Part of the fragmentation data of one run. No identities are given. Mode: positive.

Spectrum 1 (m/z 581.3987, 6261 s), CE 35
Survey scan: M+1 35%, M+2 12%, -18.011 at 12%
data <- data.frame(mz = c(221.044, 233.134, 237.273, 247.314, 259.246, 265.159, 269.224, 287.149, 311.330, 313.215, 341.297, 355.359, 373.339, 377.260, 395.313, 407.308, 413.480, 425.459, 437.460, 481.396, 495.450, 505.492, 522.561, 523.424, 525.453, 539.618, 549.303, 563.372),
  intensity = c(7, 5, 6, 5, 5, 7, 10, 7, 8, 5, 6, 5, 16, 6, 11, 8, 17, 5, 6, 9, 5, 6, 5, 11, 7, 6, 6, 100))

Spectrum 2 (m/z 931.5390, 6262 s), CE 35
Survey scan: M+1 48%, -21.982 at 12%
data <- data.frame(mz = c(491.387, 653.407, 654.483, 681.505, 682.554, 769.634, 770.641),
  intensity = c(6, 100, 27, 39, 11, 7, 3))

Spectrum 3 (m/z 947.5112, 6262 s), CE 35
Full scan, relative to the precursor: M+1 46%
data <- data.frame(mz = c(275.053, 307.785, 395.367, 433.506, 517.744, 549.342, 576.342, 593.776, 631.503, 653.626, 669.440, 670.407, 671.336, 697.509, 698.360, 720.748, 739.137, 745.213, 785.743, 786.899, 787.670, 800.464, 815.414, 871.052, 874.666, 885.708, 930.582, 934.248),
  intensity = c(5, 7, 6, 8, 6, 8, 6, 6, 6, 6, 62, 100, 30, 21, 26, 5, 5, 5, 8, 15, 17, 7, 7, 13, 10, 8, 11, 6))

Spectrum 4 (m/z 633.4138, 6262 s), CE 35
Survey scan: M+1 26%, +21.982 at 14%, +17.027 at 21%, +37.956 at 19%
data <- data.frame(mz = c(191.137, 207.236, 211.083, 221.182, 221.938, 232.938, 274.948, 283.001, 287.343, 290.317, 300.347, 353.395, 356.167, 414.322, 416.465, 521.314, 540.239, 574.298, 575.664, 585.847, 587.609, 589.510, 599.159, 599.823, 605.627, 614.590, 615.515, 616.640),
  intensity = c(18, 20, 15, 27, 15, 12, 12, 12, 11, 9, 13, 10, 10, 12, 10, 10, 37, 68, 16, 12, 12, 10, 35, 17, 10, 100, 80, 14))

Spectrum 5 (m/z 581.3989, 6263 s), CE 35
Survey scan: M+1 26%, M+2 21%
data <- data.frame(mz = c(207.164, 209.193, 247.102, 269.145, 285.264, 287.278, 301.319, 333.361, 335.233, 341.384, 375.443, 381.375, 395.414, 399.201, 401.457, 413.373, 427.364, 437.307, 497.141, 505.610, 521.555, 523.420, 535.588, 537.389, 549.670, 562.560, 563.470, 566.343),
  intensity = c(9, 20, 26, 16, 9, 9, 15, 18, 14, 13, 12, 12, 11, 9, 9, 14, 11, 13, 9, 18, 9, 35, 12, 20, 10, 16, 100, 12))

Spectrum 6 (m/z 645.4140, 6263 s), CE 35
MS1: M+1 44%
data <- data.frame(mz = c(261.112, 287.131, 333.983, 341.372, 343.015, 382.140, 391.474, 395.667, 417.913, 419.414, 422.280, 459.277, 463.711, 525.591, 533.457, 545.791, 556.508, 557.769, 581.421, 585.637, 587.591, 598.731, 599.710, 600.599, 601.556, 613.431, 626.413, 627.589),
  intensity = c(8, 16, 14, 12, 9, 8, 14, 9, 12, 10, 10, 9, 12, 10, 10, 9, 12, 12, 33, 9, 12, 16, 62, 55, 15, 21, 43, 100))

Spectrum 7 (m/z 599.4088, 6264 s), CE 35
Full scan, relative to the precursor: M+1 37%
data <- data.frame(mz = c(221.091, 223.162, 233.124, 237.223, 247.148, 273.220, 281.219, 299.290, 359.419, 364.356, 377.343, 391.322, 401.392, 415.293, 423.397, 441.429, 489.553, 493.450, 507.409, 563.536, 581.485),
  intensity = c(15, 3, 5, 3, 5, 3, 5, 3, 4, 6, 7, 5, 4, 4, 4, 7, 4, 5, 100, 6, 38))

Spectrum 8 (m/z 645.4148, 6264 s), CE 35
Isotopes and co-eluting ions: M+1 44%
data <- data.frame(mz = c(215.211, 221.079, 290.202, 327.151, 363.387, 378.267, 416.453, 419.495, 453.139, 477.985, 484.584, 543.487, 557.494, 568.190, 580.711, 582.576, 583.815, 587.705, 598.266, 599.540, 600.433, 601.621, 608.649, 612.290, 613.648, 626.716, 627.711, 628.571),
  intensity = c(24, 19, 16, 18, 20, 16, 21, 15, 17, 17, 21, 22, 32, 16, 31, 25, 18, 32, 35, 100, 76, 46, 15, 24, 36, 69, 33, 24))

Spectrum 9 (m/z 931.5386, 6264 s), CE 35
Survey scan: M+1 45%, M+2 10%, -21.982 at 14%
data <- data.frame(mz = c(491.360, 653.446, 654.458, 681.501, 682.576, 769.618),
  intensity = c(6, 100, 27, 38, 11, 7))

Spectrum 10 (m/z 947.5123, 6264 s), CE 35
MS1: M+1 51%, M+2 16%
data <- data.frame(mz = c(318.321, 503.314, 515.143, 576.626, 607.586, 637.733, 669.378, 670.329, 671.515, 696.595, 697.331, 698.569, 702.638, 786.563, 791.901, 799.637, 800.797, 806.117, 814.580, 838.106, 845.671, 874.540, 881.716, 899.812, 905.679, 917.915, 931.743, 933.672),
  intensity = c(5, 8, 7, 6, 4, 4, 60, 100, 21, 4, 23, 34, 4, 17, 4, 5, 6, 10, 3, 8, 4, 5, 14, 11, 5, 5, 3, 5))

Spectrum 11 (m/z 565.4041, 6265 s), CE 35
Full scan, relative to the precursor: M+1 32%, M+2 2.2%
data <- data.frame(mz = c(181.095, 185.219, 199.128, 209.147, 221.036, 223.281, 235.090, 253.160, 261.189, 273.295, 277.222, 279.272, 287.255, 291.221, 293.275, 299.032, 310.701, 357.282, 365.441, 371.343, 385.390, 460.475, 473.519, 474.523, 491.597, 509.516, 547.463, 548.532),
  intensity = c(7, 10, 7, 8, 18, 8, 10, 10, 10, 11, 10, 7, 11, 10, 15, 13, 13, 20, 8, 10, 34, 9, 25, 8, 12, 39, 100, 18))

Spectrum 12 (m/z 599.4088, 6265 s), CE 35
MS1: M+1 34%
data <- data.frame(mz = c(207.036, 209.113, 221.086, 225.103, 233.176, 281.254, 299.122, 364.316, 373.287, 377.411, 391.370, 401.363, 415.358, 441.341, 489.505, 493.338, 507.398, 545.428, 563.569, 581.575),
  intensity = c(5, 4, 13, 3, 6, 6, 5, 5, 4, 4, 5, 3, 4, 5, 7, 5, 100, 4, 7, 38))

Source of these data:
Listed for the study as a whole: Petroselinum crispum, blank sample
Instrument: LTQ-FT (Thermo Fisher Scientific)
Sample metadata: cultivar: Paramount; tissue: shoot; organism: Petroselinum crispum; treatment: cultivation shelf grown
Title: LC-MS analysis of parsley
Repository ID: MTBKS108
